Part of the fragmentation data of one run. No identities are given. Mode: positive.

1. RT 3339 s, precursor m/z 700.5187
95.084 4
121.100 5
135.115 5
292.296 9
311.254 100
339.285 11
390.272 15

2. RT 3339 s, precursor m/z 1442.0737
124.999 6
184.071 100
185.075 12
275.958 4
405.319 4
813.591 5
847.816 4
930.060 5
1185.288 10
1233.161 8
1298.508 17

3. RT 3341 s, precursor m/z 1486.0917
692.908 11
717.794 6
718.611 100
732.871 6
742.717 48
744.679 71
756.737 8
758.628 14
760.646 47
761.674 86
762.688 37
766.937 5
768.673 99
782.741 13
901.805 13
925.877 9
951.975 6
1427.162 18

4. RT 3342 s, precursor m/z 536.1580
147.064 7
149.043 65
167.053 12
221.081 16
223.061 13
225.040 4
239.092 6
281.048 97
299.058 100
326.962 9
341.014 13
344.972 24
359.024 16
415.032 56

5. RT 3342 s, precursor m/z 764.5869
124.998 6
184.071 100
185.075 42
186.075 42
187.079 10

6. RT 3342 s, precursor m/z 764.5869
184.040 100
184.989 73
185.949 75
187.018 10
666.564 5
667.529 5
705.490 23
706.325 4

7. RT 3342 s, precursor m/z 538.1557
149.043 100
150.042 12
151.040 26
167.053 15
221.082 17
223.062 15
281.048 77
282.048 38
283.045 88
299.058 83
300.059 36
301.055 94
343.012 16
346.970 29
361.021 22
415.031 12
416.033 14
417.029 94

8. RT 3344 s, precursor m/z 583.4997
91.053 20
93.069 32
95.084 49
97.064 28
97.100 19
105.069 16
107.084 21
109.100 25
117.069 9
119.084 21
121.100 34
123.115 11
131.084 10
133.100 15
135.115 23
149.131 9
279.265 100
583.500 20

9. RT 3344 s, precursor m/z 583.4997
185.147 14
189.214 15
257.263 21
261.276 10
269.272 30
279.313 100
287.109 11
387.380 10
401.261 17
405.490 11
425.419 16
481.741 11
483.503 9
491.655 9
509.680 45
513.543 10
523.438 11
565.557 58

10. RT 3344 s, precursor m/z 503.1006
147.064 13
149.043 100
167.053 19
221.081 22
239.092 9
281.047 66
299.058 63
326.962 14
341.014 15
344.972 46
359.024 17
415.031 44

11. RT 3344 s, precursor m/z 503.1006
147.161 6
221.130 9
280.986 100
299.008 12
341.037 25
414.967 41
444.100 8
485.368 5

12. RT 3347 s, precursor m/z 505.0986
149.043 100
150.042 14
151.039 29
167.053 13
221.081 16
281.049 22
282.046 11
283.045 32
299.058 29
300.059 14
301.055 42
328.959 12
344.968 10
346.970 36
361.022 11
417.029 31
445.269 11
446.267 12

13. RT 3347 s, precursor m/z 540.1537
149.043 75
150.042 17
151.040 47
281.047 29
282.048 27
283.045 93
284.045 35
285.042 36
299.058 28
300.059 31
301.055 100
302.055 34
303.052 41
346.970 22
348.968 20
417.028 24
418.029 23
419.027 79

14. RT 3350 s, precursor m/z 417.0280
328.958 30
344.973 12
345.971 20
346.969 100
347.969 11
417.029 18

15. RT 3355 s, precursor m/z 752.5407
91.053 7
93.069 7
95.084 9
119.084 10
203.177 7
266.281 6
361.270 34
362.273 59
363.276 30
364.257 13
365.260 17
366.262 8
387.285 54
388.288 100
389.291 64
390.272 11
391.276 17
392.278 10

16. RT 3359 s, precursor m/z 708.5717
184.071 100
185.075 26
186.075 11
266.281 9
267.285 9

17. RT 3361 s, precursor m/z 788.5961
184.006 100
185.008 24
186.020 14
745.608 6

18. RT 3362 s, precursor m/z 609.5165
128.045 8
141.169 10
157.044 24
175.141 15
213.100 28
257.191 19
311.274 8
322.317 26
419.288 35
459.554 7
469.361 12
535.961 19
591.743 100

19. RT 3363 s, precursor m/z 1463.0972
745.787 6
758.748 9
884.265 24
884.999 42
885.741 100
886.599 27
905.520 5
927.934 8

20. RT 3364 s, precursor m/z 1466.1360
705.882 18
706.597 100
720.639 11
760.653 76
761.653 15
774.711 11
926.787 6
943.861 9
1407.259 7

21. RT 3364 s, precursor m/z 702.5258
337.270 55
338.273 100
339.276 60
364.258 10
365.260 15
366.264 8

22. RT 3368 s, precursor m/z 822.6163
184.131 38
185.189 7
186.047 9
504.419 7
509.412 12
536.387 7
639.491 100
763.616 24

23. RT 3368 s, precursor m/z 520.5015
252.266 14
253.269 13
264.265 98
265.269 100
282.276 23
283.279 22

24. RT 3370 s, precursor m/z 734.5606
183.985 100
185.025 12
266.323 4
292.282 6

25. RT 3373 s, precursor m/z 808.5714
95.085 7
109.100 5
121.100 5
135.115 5
146.980 100
184.071 23
265.249 7
467.247 7
603.527 21
625.508 15

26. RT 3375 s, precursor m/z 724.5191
91.053 11
93.069 10
95.084 11
105.069 10
107.084 9
119.084 17
121.100 10
129.053 13
131.084 8
133.100 12
147.115 7
157.099 6
171.115 6
203.177 21
266.281 21
269.223 9
361.269 100
364.257 40

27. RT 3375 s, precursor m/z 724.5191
361.381 32
364.269 100
600.400 10
681.583 6
706.613 21

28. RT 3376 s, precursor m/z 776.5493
387.276 43
390.256 100
635.626 6
758.679 28

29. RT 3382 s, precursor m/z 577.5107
93.069 13
95.085 100
97.100 42
107.084 11
109.100 68
111.116 19
121.100 36
123.115 31
135.115 37
137.131 12
149.131 17
151.146 8
163.146 7
165.162 7
239.234 13
247.239 12
265.249 23
577.511 78

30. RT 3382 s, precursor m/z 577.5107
123.159 8
135.120 45
142.045 24
149.028 14
173.213 9
179.120 9
199.190 11
237.095 18
239.300 74
245.090 4
247.231 28
265.199 100
280.248 4
295.303 7
341.390 8
391.447 17
503.676 9

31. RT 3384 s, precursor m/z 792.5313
184.007 28
651.558 100
733.525 34

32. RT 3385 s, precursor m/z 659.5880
93.069 10
95.085 89
97.100 32
107.084 12
109.100 58
111.116 15
121.100 25
123.115 28
125.095 8
135.115 18
137.131 11
147.115 7
149.131 8
175.146 7
205.193 6
267.265 7
301.286 7
659.589 100

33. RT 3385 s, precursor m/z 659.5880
135.051 7
181.170 9
187.079 13
195.067 23
205.120 7
247.304 18
267.336 53
293.266 31
301.296 66
319.814 9
321.318 33
341.312 100
342.019 9
357.676 8
375.267 59
376.051 13
585.685 39
604.261 7

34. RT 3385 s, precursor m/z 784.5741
184.175 24
198.191 13
488.708 11
724.578 6
725.470 100
726.792 8
741.565 6
762.023 8

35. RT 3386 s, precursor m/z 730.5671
184.021 100
463.314 7
478.461 5
490.240 9
589.640 11
632.549 15
633.657 10
670.482 5
671.680 5

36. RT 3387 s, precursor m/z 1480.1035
692.638 24
693.661 34
718.648 86
719.664 100
720.688 24
732.824 16
733.723 15
734.731 15
744.642 19
745.664 19
760.688 56
761.660 66
762.722 19
775.712 14
786.688 23
787.701 30
970.904 11
1420.064 14

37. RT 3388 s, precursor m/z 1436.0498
577.486 100
578.610 94
692.664 4
718.505 75
719.543 62

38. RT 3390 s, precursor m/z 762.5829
184.046 100
184.990 31
186.028 11
378.351 9

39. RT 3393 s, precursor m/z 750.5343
91.053 14
93.069 16
95.084 17
105.069 13
107.084 13
119.084 23
121.100 16
129.053 14
131.084 12
133.100 16
184.071 100
185.074 18
203.177 21
292.296 20
361.269 100
364.257 17
387.285 85
390.272 41

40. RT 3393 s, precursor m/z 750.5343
361.255 26
364.257 39
387.288 20
390.280 100
609.611 5
626.563 6
732.596 25

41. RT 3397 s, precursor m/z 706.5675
184.097 74
266.242 90
420.400 16
523.626 7
574.609 5
618.467 5
706.577 100

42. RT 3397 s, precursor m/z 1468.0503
184.071 100
185.074 14
200.764 6
236.103 5
236.169 6
469.086 5
530.431 5
532.612 6
717.219 6
720.691 6
747.781 5
774.853 5
809.264 5
1087.560 6
1190.960 9
1269.372 14
1298.079 23
1339.724 8

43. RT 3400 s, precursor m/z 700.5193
337.253 22
364.242 100
390.322 10
682.522 14

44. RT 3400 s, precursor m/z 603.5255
93.069 9
95.085 53
97.100 28
107.084 11
109.100 37
111.116 17
121.100 34
123.115 15
135.115 36
137.131 7
149.131 18
151.146 7
153.126 5
163.146 8
165.162 6
247.239 17
265.249 40
603.527 100

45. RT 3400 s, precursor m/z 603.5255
135.089 6
149.104 6
247.231 18
265.212 100
321.325 35
529.508 19

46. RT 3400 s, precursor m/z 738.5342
91.053 52
93.069 51
95.085 54
105.069 43
107.084 37
119.084 70
121.100 40
129.053 47
131.084 29
133.100 45
135.115 23
147.115 25
184.071 63
185.075 23
203.177 46
280.297 100
361.270 92
378.272 65

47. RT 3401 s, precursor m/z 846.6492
184.050 100
282.331 9
291.086 12
369.153 7
388.110 6
522.779 15
536.560 47
562.120 7
564.360 45
583.151 9
605.548 12
635.645 23
661.692 18
663.451 29
749.687 8
772.879 36
787.572 36
830.542 25

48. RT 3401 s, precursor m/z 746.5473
184.071 100
185.075 14
186.075 4
605.533 10

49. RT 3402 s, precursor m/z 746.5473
184.019 35
185.053 5
603.586 8
604.636 15
605.590 100

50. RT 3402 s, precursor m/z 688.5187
95.084 5
121.100 5
135.115 5
266.281 8
311.254 6
325.270 100
339.285 42
350.241 6
364.257 15

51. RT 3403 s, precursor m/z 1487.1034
716.668 10
718.599 100
719.726 25
731.892 23
733.732 10
742.656 38
744.544 62
745.699 20
768.767 56
769.639 16
770.821 36
781.589 14
795.708 11
884.660 27
925.856 14
951.940 19
977.766 10
1046.657 16

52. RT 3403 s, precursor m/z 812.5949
183.973 100
185.092 20
186.032 6
207.930 9
605.593 10
632.331 9
714.712 4
725.475 14
753.582 9

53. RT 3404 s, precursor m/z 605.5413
93.069 15
95.085 87
96.088 11
97.100 48
107.084 14
109.100 64
111.116 26
121.100 47
122.103 12
123.116 25
135.115 44
136.119 11
137.131 12
149.131 22
247.239 15
265.250 33
266.253 15
605.540 100

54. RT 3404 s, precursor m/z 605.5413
135.103 8
149.140 7
151.123 5
163.126 4
165.161 4
247.271 19
248.254 18
265.260 100
266.233 85
267.236 17
321.291 19
322.275 22
323.291 6
530.572 25
531.546 9
548.592 5

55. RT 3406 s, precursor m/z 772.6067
184.022 100
185.068 11
186.162 6
631.559 10
729.646 12

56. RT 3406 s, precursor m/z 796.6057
184.041 100
184.971 15
266.283 4
371.440 5
429.208 5
478.430 5
613.457 18
668.439 13
737.644 45

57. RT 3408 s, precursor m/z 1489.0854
120.086 4
131.142 5
184.071 74
237.141 5
265.248 8
474.299 5
508.118 5
577.486 6
603.524 100
604.530 80
677.919 6
736.046 6
820.027 6
989.237 6
1115.545 5
1179.637 4
1268.932 13
1297.586 11

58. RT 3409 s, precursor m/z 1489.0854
603.591 100
604.552 85
718.526 12
744.498 75
745.611 66
771.567 5

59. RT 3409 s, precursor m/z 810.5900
184.002 96
627.555 29
630.743 16
750.662 37
751.643 100

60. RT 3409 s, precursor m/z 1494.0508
707.665 7
732.703 19
733.642 37
734.634 99
735.635 22
747.685 6
748.631 13
749.623 7
760.606 100
761.634 51
762.660 16
763.716 6
774.681 16
775.696 10
787.601 6
943.734 6
944.778 6
1435.214 9

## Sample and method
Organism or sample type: Homo sapiens
Mass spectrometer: LTQ Orbitrap Velos
Treatment: pandemic H1N1 influenza virus (Cal04)
Time: 24 h
Strain: Calu-3
Material: cultured lung cells, lipid extract
Method: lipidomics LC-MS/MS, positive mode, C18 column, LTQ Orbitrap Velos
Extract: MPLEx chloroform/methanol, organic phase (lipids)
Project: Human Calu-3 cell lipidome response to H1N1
